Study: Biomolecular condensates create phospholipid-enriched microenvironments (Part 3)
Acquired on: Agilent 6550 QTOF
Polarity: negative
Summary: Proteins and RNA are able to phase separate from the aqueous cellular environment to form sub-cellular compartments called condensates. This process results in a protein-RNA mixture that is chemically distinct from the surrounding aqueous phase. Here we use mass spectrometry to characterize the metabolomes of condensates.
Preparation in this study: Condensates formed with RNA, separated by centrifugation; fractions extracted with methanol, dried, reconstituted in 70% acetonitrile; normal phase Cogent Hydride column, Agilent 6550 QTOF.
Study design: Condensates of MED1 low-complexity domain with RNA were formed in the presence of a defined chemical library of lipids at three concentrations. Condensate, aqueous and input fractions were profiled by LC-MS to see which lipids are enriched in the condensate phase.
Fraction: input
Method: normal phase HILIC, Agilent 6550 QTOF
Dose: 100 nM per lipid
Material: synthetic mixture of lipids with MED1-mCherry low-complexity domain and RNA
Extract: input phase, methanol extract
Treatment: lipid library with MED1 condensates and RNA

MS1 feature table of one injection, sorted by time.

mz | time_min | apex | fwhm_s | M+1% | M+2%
167.016 | 26.30 | 7.0e3 | 28 | - | -
343.006 | 26.30 | 6.6e3 | 14 | - | -
223.013 | 26.32 | 9.5e3 | 75 | - | -
34.968 | 26.32 | 7.6e3 | 29 | - | -
255.124 | 26.32 | 7.0e3 | 38 | - | -
285.076 | 26.32 | 6.6e3 | 32 | - | -
138.020 | 26.32 | 6.6e3 | 36 | - | -
120.035 | 26.33 | 1.3e4 | 162 | - | -
463.117 | 26.35 | 8.9e3 | 53 | - | -
222.020 | 26.35 | 7.7e3 | 28 | - | -
308.106 | 26.35 | 7.5e3 | 27 | - | -
957.183 | 26.37 | 1.5e4 | 81 | - | -
269.005 | 26.37 | 6.2e3 | 9 | - | -
212.137 | 26.38 | 7.5e3 | 44 | - | -
281.042 | 26.38 | 7.4e3 | 11 | - | -
143.035 | 26.40 | 7.8e3 | 37 | - | -
249.032 | 26.40 | 7.7e3 | 9 | - | -
259.002 | 26.42 | 9.4e3 | 50 | - | -
287.031 | 26.42 | 7.9e3 | 22 | - | -
185.155 | 26.43 | 1.3e4 | 160 | - | -
205.024 | 26.43 | 9.7e3 | 61 | - | -
87.008 | 26.43 | 9.5e3 | 44 | - | -
208.997 | 26.43 | 8.7e3 | 11 | - | -
201.026 | 26.43 | 8.4e3 | 30 | - | -
623.130 | 26.43 | 7.3e3 | 24 | - | -
407.090 | 26.43 | 7.0e3 | 22 | - | -
145.014 | 26.45 | 9.9e3 | 54 | - | -
179.012 | 26.45 | 8.1e3 | 20 | - | -
628.139 | 26.45 | 6.8e3 | 11 | - | -
650.101 | 26.45 | 6.7e3 | 4 | - | -
204.032 | 26.48 | 8.1e3 | 31 | - | -
161.020 | 26.48 | 7.9e3 | 38 | - | -
326.990 | 26.52 | 1.0e4 | 16 | - | -
153.014 | 26.52 | 1.0e4 | 57 | - | -
281.042 | 26.52 | 7.7e3 | 16 | - | -
358.997 | 26.52 | 7.3e3 | 56 | - | -
376.987 | 26.52 | 6.9e3 | 55 | - | -
641.152 | 26.53 | 1.6e4 | 133 | - | -
157.089 | 26.53 | 1.2e4 | 128 | - | -
351.020 | 26.53 | 8.2e3 | 11 | - | -
367.176 | 26.53 | 7.3e3 | 7 | - | -
196.026 | 26.57 | 9.7e3 | 65 | - | -
351.045 | 26.57 | 8.9e3 | 24 | - | -
259.079 | 26.57 | 8.2e3 | 44 | - | -
113.989 | 26.57 | 8.0e3 | 4 | - | -
280.043 | 26.57 | 7.8e3 | 7 | - | -
249.036 | 26.57 | 7.7e3 | 10 | - | -
350.052 | 26.58 | 1.3e4 | 148 | - | -
132.014 | 26.58 | 1.1e4 | 82 | - | -
207.010 | 26.58 | 9.7e3 | 38 | - | -
303.054 | 26.60 | 1.6e4 | 129 | - | -
197.081 | 26.60 | 1.2e4 | 132 | - | -
212.981 | 26.60 | 1.0e4 | 93 | - | -
142.994 | 26.60 | 9.9e3 | 96 | - | -
445.106 | 26.60 | 8.5e3 | 52 | - | -
328.084 | 26.60 | 7.8e3 | 39 | - | -
234.082 | 26.61 | 8.6e3 | 24 | - | -
179.015 | 26.61 | 8.3e3 | 10 | - | -
103.023 | 26.63 | 1.6e4 | 14 | - | -
655.420 | 26.63 | 7.4e3 | 11 | - | -
341.009 | 26.65 | 1.2e4 | 131 | - | -
157.061 | 26.65 | 7.6e3 | 39 | - | -
202.999 | 26.68 | 1.1e4 | 57 | - | -
309.035 | 26.70 | 1.2e4 | 66 | - | -
255.123 | 26.70 | 6.9e3 | 14 | - | -
295.011 | 26.73 | 8.6e3 | 12 | - | -
347.004 | 26.73 | 7.9e3 | 56 | - | -
464.116 | 26.76 | 8.4e3 | 54 | - | -
187.096 | 26.78 | 8.8e3 | 61 | - | -
129.092 | 26.81 | 1.2e4 | 161 | - | -
420.110 | 26.81 | 9.1e3 | 63 | - | -
328.085 | 26.81 | 8.2e3 | 7 | - | -
192.033 | 26.83 | 2.3e4 | 4 | - | -
387.083 | 26.83 | 8.1e3 | 46 | - | -
287.034 | 26.83 | 8.0e3 | 6 | - | -
633.186 | 26.85 | 1.2e4 | 96 | - | -
249.035 | 26.85 | 8.8e3 | 11 | - | -
100.012 | 26.85 | 8.3e3 | 7 | - | -
226.993 | 26.86 | 1.3e4 | 41 | - | -
355.026 | 26.86 | 9.9e3 | 53 | - | -
465.112 | 26.86 | 8.9e3 | 68 | - | -
154.063 | 26.88 | 1.0e4 | 70 | - | -
351.048 | 26.88 | 8.9e3 | 7 | - | -
206.015 | 26.88 | 8.6e3 | 53 | - | -
308.194 | 26.91 | 1.1e4 | 96 | - | -
176.999 | 26.93 | 9.8e3 | 17 | - | -
972.139 | 26.93 | 8.9e3 | 63 | - | -
230.988 | 26.93 | 8.3e3 | 22 | - | -
308.999 | 26.95 | 9.8e3 | 41 | - | -
933.243 | 26.96 | 1.1e4 | 81 | - | -
192.031 | 26.98 | 2.5e4 | 12 | - | -
113.989 | 26.98 | 7.9e3 | 18 | - | -
141.092 | 27.00 | 1.1e4 | 101 | - | -
421.105 | 27.01 | 9.4e3 | 75 | - | -
325.196 | 27.01 | 7.6e3 | 6 | - | -
335.045 | 27.03 | 1.2e4 | 123 | - | -
234.082 | 27.03 | 8.6e3 | 7 | - | -
1035.992 | 27.05 | 1.4e4 | 117 | - | -
196.026 | 27.05 | 9.2e3 | 15 | - | -
248.040 | 27.05 | 8.6e3 | 63 | - | -
207.011 | 27.06 | 1.0e4 | 48 | - | -
187.096 | 27.09 | 8.6e3 | 11 | - | -
332.041 | 27.11 | 9.2e3 | 8 | - | -
431.091 | 27.11 | 9.0e3 | 8 | - | -
445.106 | 27.11 | 8.5e3 | 12 | - | -
406.095 | 27.13 | 1.0e4 | 33 | - | -
145.014 | 27.14 | 1.0e4 | 31 | - | -
180.991 | 27.14 | 1.0e4 | 105 | - | -
61.018 | 27.16 | 8.8e3 | 12 | - | -
159.939 | 27.18 | 1.3e4 | 128 | - | -
355.026 | 27.18 | 8.7e3 | 11 | - | -
132.036 | 27.19 | 9.5e3 | 20 | - | -
234.082 | 27.19 | 8.8e3 | 8 | - | -
407.090 | 27.19 | 8.4e3 | 10 | - | -
308.999 | 27.23 | 1.1e4 | 10 | - | -
202.999 | 27.23 | 9.1e3 | 11 | - | -
420.109 | 27.24 | 8.3e3 | 6 | - | -
279.159 | 27.24 | 8.1e3 | 7 | - | -
205.022 | 27.28 | 9.5e3 | 12 | - | -
252.004 | 27.28 | 9.4e3 | 13 | - | -
115.076 | 27.29 | 1.1e4 | 12 | - | -
192.031 | 27.33 | 2.4e4 | 23 | - | -
288.034 | 27.36 | 1.1e4 | 85 | - | -
636.085 | 27.36 | 9.6e3 | 58 | - | -
275.056 | 27.39 | 1.0e4 | 101 | - | -
187.063 | 27.39 | 9.8e3 | 94 | - | -
431.090 | 27.39 | 9.0e3 | 11 | - | -
204.943 | 27.46 | 1.4e4 | 173 | - | -
188.025 | 27.48 | 1.2e4 | 137 | - | -
155.071 | 27.49 | 9.5e3 | 13 | - | -
231.049 | 27.51 | 1.1e4 | 108 | - | -
193.010 | 27.54 | 1.9e4 | 6 | - | -
42.002 | 27.56 | 1.2e4 | 26 | - | -
256.236 | 27.57 | 1.1e4 | 102 | - | -
209.154 | 27.59 | 1.0e4 | 14 | - | -
132.014 | 27.61 | 9.3e3 | 13 | - | -
289.248 | 27.62 | 1.2e4 | 17 | - | -
151.076 | 27.66 | 9.2e3 | 5 | - | -
192.034 | 27.67 | 2.4e4 | 18 | - | -
192.016 | 27.67 | 1.7e4 | 18 | - | -
231.049 | 27.71 | 9.5e3 | 7 | - | -
636.084 | 27.81 | 1.1e4 | 17 | - | -
275.057 | 27.82 | 9.5e3 | 7 | - | -
145.013 | 27.86 | 9.6e3 | 11 | - | -
354.031 | 27.89 | 9.9e3 | 6 | - | -
326.993 | 27.91 | 1.1e4 | 96 | - | -
42.002 | 27.99 | 1.1e4 | 9 | - | -
972.139 | 28.00 | 1.1e4 | 8 | - | -
1035.992 | 28.02 | 1.0e4 | 6 | - | -
209.154 | 28.04 | 1.0e4 | 7 | - | -
289.258 | 28.05 | 1.3e4 | 6 | - | -
192.034 | 28.07 | 2.2e4 | 26 | - | -
153.014 | 28.07 | 1.1e4 | 17 | - | -
141.092 | 28.10 | 1.2e4 | 13 | - | -
345.999 | 28.15 | 1.1e4 | 5 | - | -
192.016 | 28.20 | 1.6e4 | 26 | - | -
75.009 | 28.25 | 1.3e4 | 163 | - | -
303.051 | 28.25 | 1.1e4 | 9 | - | -
192.030 | 28.32 | 2.3e4 | 18 | - | -
188.025 | 28.34 | 1.1e4 | 19 | - | -
159.939 | 28.40 | 1.2e4 | 5 | - | -
120.035 | 28.43 | 1.0e4 | 13 | - | -
1035.992 | 28.48 | 1.1e4 | 6 | - | -
193.010 | 28.55 | 1.9e4 | 17 | - | -
192.015 | 28.57 | 1.6e4 | 29 | - | -
159.939 | 28.60 | 1.2e4 | 21 | - | -
303.054 | 28.75 | 1.2e4 | 5 | - | -
192.034 | 28.80 | 2.2e4 | 29 | - | -
159.066 | 28.85 | 1.5e4 | 14 | - | -
188.025 | 28.85 | 1.2e4 | 14 | - | -
174.039 | 28.93 | 1.5e4 | 8 | - | -
